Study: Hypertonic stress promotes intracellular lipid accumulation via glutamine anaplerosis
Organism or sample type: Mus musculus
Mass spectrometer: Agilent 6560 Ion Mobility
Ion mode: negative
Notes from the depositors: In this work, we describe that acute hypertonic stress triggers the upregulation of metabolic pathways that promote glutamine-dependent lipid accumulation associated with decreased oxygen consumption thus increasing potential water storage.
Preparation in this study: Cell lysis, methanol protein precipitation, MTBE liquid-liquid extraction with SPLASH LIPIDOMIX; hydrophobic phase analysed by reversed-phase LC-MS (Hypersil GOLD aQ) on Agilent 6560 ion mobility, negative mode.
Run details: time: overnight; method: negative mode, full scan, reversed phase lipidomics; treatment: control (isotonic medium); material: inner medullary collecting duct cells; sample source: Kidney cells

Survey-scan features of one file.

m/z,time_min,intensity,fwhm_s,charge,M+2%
489.0191,9.07,9.0e3,115,-,-
315.0069,9.07,8.9e3,21,-,-
224.9985,9.09,1.2e4,287,-,-
273.0096,9.09,1.1e4,13,-,-
271.0022,9.09,1.0e4,16,-,-
343.0061,9.09,1.0e4,54,-,-
252.9910,9.09,9.3e3,159,-,-
197.0021,9.09,7.7e3,129,-,-
333.0095,9.10,1.3e4,286,-,-
599.0237,9.10,9.2e3,24,-,-
245.0013,9.12,1.1e4,11,-,-
567.0237,9.12,1.0e4,176,-,-
639.0402,9.12,8.0e3,8,-,-
331.0044,9.14,1.2e4,277,-,-
283.0035,9.14,9.6e3,61,-,-
270.9972,9.14,7.9e3,10,-,-
624.4243,9.15,2.2e4,9,1,-
337.0269,9.15,8.5e3,8,-,-
162.9826,9.17,1.0e4,38,-,-
429.0115,9.17,8.9e3,9,-,-
250.9942,9.22,8.3e3,11,-,-
677.4338,9.24,1.5e4,8,1,-
369.3008,9.25,1.4e4,9,-,-
244.9943,9.25,9.5e3,6,-,-
489.0147,9.25,9.0e3,5,-,-
335.2953,9.29,2.4e4,8,-,-
536.3720,9.29,1.7e4,9,1,-
178.9941,9.30,7.8e3,39,-,-
813.5976,9.32,1.2e4,9,1,-
273.0142,9.32,1.1e4,16,-,-
451.0194,9.32,1.1e4,17,-,-
231.0041,9.32,1.0e4,75,-,-
233.0038,9.32,8.8e3,118,-,-
271.0058,9.32,8.7e3,11,-,-
829.5920,9.34,1.2e4,11,1,-
279.0034,9.34,9.6e3,94,-,-
325.0019,9.35,1.2e4,94,-,-
305.0067,9.35,9.9e3,28,-,-
267.0056,9.35,9.3e3,15,-,-
266.9878,9.35,9.1e3,18,-,-
562.3874,9.37,1.5e4,16,-,-
369.0068,9.37,1.3e4,39,-,-
274.9992,9.37,1.1e4,34,-,-
254.9875,9.37,1.1e4,43,-,-
255.0049,9.37,9.6e3,15,-,-
218.9975,9.37,9.4e3,11,-,-
186.9995,9.37,9.2e3,148,-,-
214.9948,9.37,9.0e3,150,-,-
166.9938,9.37,8.0e3,35,-,-
260.9984,9.37,7.7e3,36,-,-
301.0052,9.39,1.3e4,186,-,-
303.0031,9.39,1.1e4,88,-,-
417.0130,9.39,1.0e4,282,-,-
337.0082,9.39,9.9e3,14,-,-
409.0103,9.39,9.6e3,79,-,-
355.0134,9.40,1.5e4,156,-,-
497.0211,9.40,1.3e4,265,-,-
242.9909,9.40,1.2e4,21,-,-
299.0020,9.40,1.1e4,33,-,-
293.0002,9.40,8.8e3,23,-,-
265.0091,9.40,8.1e3,50,-,-
276.9977,9.42,1.3e4,31,-,-
244.9989,9.42,1.1e4,9,-,-
263.0032,9.42,1.0e4,54,-,-
212.9974,9.42,8.3e3,62,-,-
297.0013,9.44,1.1e4,44,-,-
820.5699,9.45,8.9e3,13,-,-
901.0543,9.49,8.2e3,246,-,-
495.4411,9.50,1.6e4,18,1,-
563.0245,9.50,1.1e4,323,-,-
729.0401,9.50,9.3e3,321,-,-
251.0022,9.50,8.7e3,8,-,-
821.0478,9.50,8.4e3,204,-,-
173.0453,9.52,1.2e4,12,-,-
463.0175,9.52,1.1e4,317,-,-
607.0312,9.52,1.1e4,321,-,-
703.0394,9.52,1.1e4,323,-,-
503.0192,9.52,1.1e4,152,-,-
623.0318,9.52,1.1e4,323,-,-
709.0370,9.52,1.0e4,335,-,-
509.0222,9.52,1.0e4,269,-,-
747.0424,9.52,1.0e4,247,-,-
681.0354,9.52,9.9e3,321,-,-
185.0816,9.52,9.9e3,17,-,-
787.0447,9.52,9.6e3,323,-,-
853.0510,9.52,8.7e3,324,-,-
999.0630,9.52,8.4e3,107,-,-
565.5178,9.52,8.3e3,19,-,-
909.0556,9.52,8.3e3,249,-,-
925.0571,9.52,8.2e3,267,-,-
895.0545,9.52,8.2e3,212,-,-
933.0574,9.52,8.2e3,245,-,-
959.0600,9.52,8.1e3,224,-,-
943.0593,9.52,7.9e3,241,-,-
229.1440,9.52,7.7e3,144,-,-
919.0564,9.52,7.6e3,297,-,-
935.0576,9.52,7.6e3,253,-,-
579.0270,9.54,1.3e4,334,-,-
139.0067,9.54,1.2e4,8,-,-
431.2274,9.54,1.2e4,11,-,-
513.0214,9.54,1.2e4,324,-,-
687.0373,9.54,1.1e4,243,-,-
627.0304,9.54,1.1e4,323,-,-
595.0273,9.54,1.1e4,323,-,-
673.0359,9.54,1.1e4,321,-,-
633.0319,9.54,1.1e4,341,-,-
655.0345,9.54,1.1e4,323,-,-
657.0352,9.54,1.1e4,330,-,-
599.0271,9.54,1.1e4,280,-,-
761.0424,9.54,1.1e4,306,-,-
641.0332,9.54,1.0e4,112,-,-
723.0393,9.54,1.0e4,322,-,-
111.0450,9.54,1.0e4,13,-,-
751.0427,9.54,1.0e4,234,-,-
329.1601,9.54,1.0e4,14,-,-
573.0272,9.54,1.0e4,321,-,-
587.0273,9.54,1.0e4,236,-,-
862.5799,9.54,9.8e3,13,-,-
731.0405,9.54,9.5e3,308,-,-
685.0377,9.54,9.5e3,104,-,-
885.0536,9.54,9.4e3,253,-,-
649.0324,9.54,9.4e3,239,-,-
825.0484,9.54,9.3e3,247,-,-
793.0449,9.54,9.2e3,103,-,-
859.0512,9.54,9.1e3,261,-,-
831.0498,9.54,9.0e3,157,-,-
839.0496,9.54,9.0e3,181,-,-
917.0562,9.54,9.0e3,242,-,-
869.0518,9.54,8.9e3,99,-,-
389.1813,9.54,8.9e3,7,-,-
845.0506,9.54,8.6e3,318,-,-
827.0485,9.54,8.5e3,321,-,-
939.0581,9.54,8.1e3,241,-,-
315.1443,9.54,7.9e3,10,-,-
985.0619,9.54,7.9e3,153,-,-
505.2633,9.54,7.7e3,11,-,-
185.0279,9.55,2.2e4,8,-,-
459.2282,9.55,1.4e4,10,-,-
489.2729,9.55,1.4e4,12,-,-
265.1480,9.55,1.2e4,4,-,-
577.0270,9.55,1.2e4,320,-,-
549.0228,9.55,1.2e4,245,-,-
545.0236,9.55,1.2e4,334,-,-
609.0301,9.55,1.1e4,323,-,-
397.2068,9.55,1.1e4,6,-,-
475.0192,9.55,1.1e4,145,-,-
493.0214,9.55,1.1e4,351,-,-
625.0322,9.55,1.0e4,329,-,-
741.0405,9.55,1.0e4,325,-,-
593.5142,9.55,1.0e4,13,-,-
707.0385,9.55,1.0e4,322,-,-
415.2324,9.55,1.0e4,10,-,-
743.0410,9.55,1.0e4,272,-,-
613.0284,9.55,1.0e4,327,-,-
805.0460,9.55,1.0e4,319,-,-
695.0353,9.55,1.0e4,320,-,-
697.0383,9.55,1.0e4,325,-,-
701.0378,9.55,9.9e3,278,-,-
757.0424,9.55,9.9e3,322,-,-
653.0351,9.55,9.7e3,327,-,-
819.0476,9.55,9.7e3,242,-,-
799.0473,9.55,9.7e3,248,-,-
127.0399,9.55,9.6e3,20,-,-
767.0447,9.55,9.4e3,259,-,-
785.0457,9.55,9.4e3,325,-,-
667.0350,9.55,9.3e3,211,-,-
479.4466,9.55,9.2e3,9,-,-
823.0474,9.55,9.0e3,321,-,-
815.0480,9.55,9.0e3,324,-,-
837.0488,9.55,9.0e3,248,-,-
445.2430,9.55,9.0e3,8,-,-
893.0546,9.55,8.5e3,244,-,-
461.2381,9.55,8.4e3,7,-,-
762.5089,9.55,8.2e3,12,-,-
905.0549,9.55,8.0e3,326,-,-
961.0603,9.55,7.9e3,321,-,-
345.1557,9.55,7.9e3,8,-,-
965.0603,9.55,7.9e3,247,-,-
1083.0704,9.55,7.7e3,206,-,-
1270.7597,9.57,2.1e4,6,1,-
1253.7698,9.57,1.7e4,6,1,-
846.5857,9.57,1.3e4,10,1,-
399.0117,9.57,1.3e4,230,-,-
593.0301,9.57,1.1e4,233,-,-
645.0309,9.57,1.1e4,242,-,-
387.2017,9.57,1.1e4,12,-,-
615.0303,9.57,1.1e4,260,-,-
647.0329,9.57,1.1e4,225,-,-
373.1859,9.57,1.1e4,17,-,-
659.0335,9.57,1.1e4,250,-,-
517.0198,9.57,1.1e4,326,-,-
471.0134,9.57,1.0e4,10,-,-
689.0371,9.57,1.0e4,120,-,-
739.0416,9.57,1.0e4,243,-,-
523.4720,9.57,1.0e4,23,-,-
403.1961,9.57,1.0e4,8,-,-
357.1897,9.57,1.0e4,16,-,-
801.0462,9.57,1.0e4,281,-,-
637.0325,9.57,9.8e3,117,-,-
807.0460,9.57,9.8e3,211,-,-
